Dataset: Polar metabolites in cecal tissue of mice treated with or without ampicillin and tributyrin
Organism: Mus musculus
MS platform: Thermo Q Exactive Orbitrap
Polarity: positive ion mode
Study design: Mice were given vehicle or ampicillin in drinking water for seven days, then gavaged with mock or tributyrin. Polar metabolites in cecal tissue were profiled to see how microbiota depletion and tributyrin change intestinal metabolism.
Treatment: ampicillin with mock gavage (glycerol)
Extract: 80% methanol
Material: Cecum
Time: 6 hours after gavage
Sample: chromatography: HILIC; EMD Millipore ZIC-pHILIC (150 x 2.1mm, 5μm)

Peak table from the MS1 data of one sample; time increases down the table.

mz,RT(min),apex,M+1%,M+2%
128.070,9.36,1.7e5,-,-
195.123,9.36,1.4e5,-,-
60.044,9.39,3.4e5,-,-
172.116,9.42,3.1e5,-,-
858.445,9.43,4.6e4,41,21
133.099,9.46,3.9e5,-,-
186.112,9.46,3.2e5,-,-
180.146,9.46,2.3e5,-,-
158.081,9.46,8.2e4,-,-
351.176,9.46,5.6e4,-,-
727.350,9.46,1.4e5,39,14
140.125,9.49,8.8e4,-,-
480.278,9.49,9.2e4,29,-
462.267,9.49,8.8e4,26,-
498.288,9.49,8.4e4,27,-
533.326,9.49,8.3e4,33,-
514.313,9.49,4.5e4,51,18
157.170,9.52,3.7e5,-,-
83.060,9.52,3.0e5,-,-
175.071,9.52,1.6e5,-,-
158.154,9.52,1.5e5,-,-
158.118,9.52,1.5e5,-,-
228.196,9.52,1.3e5,-,-
170.117,9.52,1.2e5,-,-
136.112,9.52,7.8e4,-,-
115.086,9.52,4.9e4,-,-
468.249,9.53,5.4e4,36,-
100.075,9.55,5.5e5,-,-
172.133,9.55,4.0e5,-,-
400.182,9.55,2.3e5,-,-
106.086,9.55,2.1e5,-,-
191.111,9.55,1.7e5,-,-
172.097,9.55,9.0e4,-,-
217.155,9.55,8.1e4,-,-
103.131,9.55,7.0e4,-,-
117.066,9.55,6.9e4,-,-
278.223,9.55,6.1e4,-,-
141.102,9.55,4.9e4,-,-
515.355,9.56,5.0e4,29,-
145.119,9.58,2.6e5,-,-
